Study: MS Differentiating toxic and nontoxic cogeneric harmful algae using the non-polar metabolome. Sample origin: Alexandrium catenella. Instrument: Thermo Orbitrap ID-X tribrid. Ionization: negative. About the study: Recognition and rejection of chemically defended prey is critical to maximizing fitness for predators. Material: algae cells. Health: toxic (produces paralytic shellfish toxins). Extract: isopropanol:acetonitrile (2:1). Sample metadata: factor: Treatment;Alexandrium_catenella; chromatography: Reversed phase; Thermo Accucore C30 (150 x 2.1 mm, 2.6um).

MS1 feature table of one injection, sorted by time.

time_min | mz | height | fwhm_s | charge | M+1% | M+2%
3.43 | 732.503 | 2.5e5 | 2 | - | - | -
3.43 | 778.493 | 2.4e5 | 2 | 1 | 45 | -
3.43 | 639.532 | 1.9e5 | 4 | - | - | -
3.43 | 769.563 | 1.3e5 | 4 | - | - | -
3.43 | 533.389 | 1.2e5 | 4 | - | - | -
3.43 | 423.007 | 1.1e5 | 10 | - | - | -
3.43 | 956.596 | 1.1e5 | 3 | - | - | -
3.43 | 469.030 | 1.1e5 | 7 | - | - | -
3.43 | 204.989 | 1.1e5 | 9 | - | - | -
3.43 | 618.510 | 1.1e5 | 3 | - | - | -
3.43 | 614.446 | 1.1e5 | 4 | - | - | -
3.43 | 595.505 | 1.0e5 | 3 | - | - | -
3.43 | 621.437 | 1.0e5 | 2 | - | - | -
3.43 | 1193.719 | 9.1e4 | 4 | 1 | 82 | -
3.44 | 878.600 | 3.1e5 | 4 | 1 | 45 | -
3.44 | 792.527 | 2.6e5 | 3 | 1 | 42 | -
3.44 | 822.537 | 2.1e5 | 3 | 1 | 50 | -
3.44 | 760.514 | 1.7e5 | 5 | - | - | -
3.44 | 982.663 | 1.1e5 | 3 | 1 | 54 | -
3.44 | 868.595 | 1.1e5 | 3 | - | - | -
3.44 | 842.564 | 9.7e4 | 2 | - | - | -
3.44 | 885.585 | 8.9e4 | 3 | - | - | -
3.45 | 813.516 | 3.4e5 | 6 | 1 | 57 | -
3.45 | 197.808 | 3.1e5 | 2 | - | - | -
3.45 | 821.554 | 2.5e5 | 5 | - | - | -
3.45 | 1079.287 | 1.3e5 | 3 | - | - | -
3.46 | 1161.892 | 5.3e5 | 7 | 1 | 73 | 40
3.46 | 933.502 | 2.0e5 | 7 | - | - | -
3.47 | 1537.049 | 2.0e5 | 5 | - | - | -
3.47 | 1385.002 | 1.2e5 | 3 | 1 | 109 | -
3.47 | 1614.028 | 1.0e5 | 4 | - | - | -
3.48 | 835.569 | 3.1e5 | 6 | 1 | 47 | -
3.48 | 1015.530 | 1.8e5 | 6 | 1 | 64 | -
3.49 | 834.474 | 4.1e5 | 6 | 1 | 36 | -
3.49 | 173.436 | 3.0e5 | 5 | - | - | -
3.49 | 759.491 | 1.8e5 | 6 | - | - | -
3.49 | 1553.956 | 1.8e5 | 4 | - | - | -
3.49 | 860.611 | 1.5e5 | 3 | - | - | -
3.49 | 600.466 | 1.2e5 | 4 | - | - | -
3.49 | 777.251 | 8.8e4 | 3 | - | - | -
3.49 | 934.505 | 8.7e4 | 7 | - | - | -
3.50 | 813.481 | 3.9e5 | 5 | 1 | 49 | -
3.50 | 869.517 | 3.3e5 | 6 | 1 | 29 | -
3.50 | 1145.683 | 2.3e5 | 4 | 1 | 55 | -
3.50 | 809.490 | 2.2e5 | 4 | - | - | -
3.50 | 1445.059 | 2.2e5 | 3 | 1 | 80 | -
3.50 | 966.668 | 1.8e5 | 7 | 1 | 83 | -
3.50 | 1615.031 | 1.8e5 | 4 | - | - | -
3.50 | 753.980 | 1.4e5 | 4 | - | - | -
3.50 | 812.485 | 1.3e5 | 4 | - | - | -
3.50 | 822.557 | 1.2e5 | 7 | - | - | -
3.50 | 531.027 | 9.6e4 | 6 | - | - | -
3.50 | 760.482 | 9.1e4 | 5 | - | - | -
3.50 | 191.498 | 8.6e4 | 4 | - | - | -
3.50 | 877.580 | 3.1e5 | 4 | 1 | 59 | -
3.50 | 724.573 | 2.7e5 | 5 | 1 | 52 | -
3.50 | 173.435 | 2.6e5 | 3 | - | - | -
3.50 | 771.546 | 1.8e5 | 5 | - | - | -
3.50 | 1504.005 | 1.2e5 | 4 | 1 | 113 | -
3.51 | 1513.997 | 2.3e5 | 3 | 1 | 98 | 83
3.51 | 1732.038 | 1.8e5 | 5 | 1 | 112 | -
3.51 | 763.466 | 1.3e5 | 6 | - | - | -
3.52 | 848.520 | 4.5e5 | 5 | 1 | 84 | -
3.52 | 717.495 | 3.5e5 | 7 | 1 | 44 | -
3.52 | 999.498 | 3.3e5 | 4 | 1 | 83 | -
3.52 | 1366.976 | 3.3e5 | 3 | 1 | 104 | -
3.52 | 819.527 | 3.2e5 | 4 | 1 | 66 | -
3.52 | 1027.566 | 2.0e5 | 3 | 1 | 81 | -
3.52 | 225.008 | 2.0e5 | 4 | - | - | -
3.52 | 1238.782 | 1.9e5 | 3 | - | - | -
3.52 | 170.833 | 1.8e5 | 6 | - | - | -
3.52 | 673.456 | 1.8e5 | 4 | - | - | -
3.52 | 1554.960 | 1.6e5 | 5 | - | - | -
3.52 | 231.932 | 1.6e5 | 3 | - | - | -
3.52 | 739.500 | 1.6e5 | 3 | - | - | -
3.52 | 1538.052 | 1.5e5 | 5 | - | - | -
3.52 | 1191.774 | 1.3e5 | 2 | 1 | 79 | -
3.52 | 1557.990 | 1.1e5 | 3 | - | - | -
3.52 | 1850.407 | 1.1e5 | 6 | - | - | -
3.52 | 889.580 | 9.8e4 | 3 | - | - | -
3.52 | 849.585 | 9.1e4 | 3 | - | - | -
3.53 | 195.811 | 3.6e5 | 2 | - | - | -
3.53 | 774.529 | 2.3e5 | 3 | - | - | -
3.53 | 891.530 | 1.7e5 | 9 | - | - | -
3.53 | 851.564 | 1.6e5 | 4 | 1 | 68 | -
3.53 | 1237.778 | 1.3e5 | 3 | - | - | -
3.53 | 481.013 | 8.6e4 | 3 | - | - | -
3.54 | 743.511 | 2.9e5 | 9 | 1 | 50 | -
3.54 | 1842.135 | 2.1e5 | 3 | 1 | 92 | -
3.54 | 1212.918 | 8.4e4 | 3 | - | - | -
3.55 | 1725.134 | 2.0e5 | 3 | 1 | 114 | -
3.55 | 666.495 | 1.6e5 | 7 | 1 | 50 | -
3.55 | 640.441 | 1.2e5 | 2 | - | - | -
3.56 | 639.438 | 1.5e5 | 3 | - | - | -
3.56 | 1651.118 | 9.5e4 | 3 | 1 | 104 | -
3.57 | 1764.235 | 4.3e5 | 4 | 1 | 123 | 69
3.57 | 869.543 | 2.3e5 | 4 | 1 | 57 | -
3.57 | 467.422 | 2.1e5 | 5 | 1 | 48 | -
3.57 | 973.607 | 2.1e5 | 6 | 1 | 41 | -
3.57 | 1497.100 | 9.3e4 | 3 | 1 | 93 | -
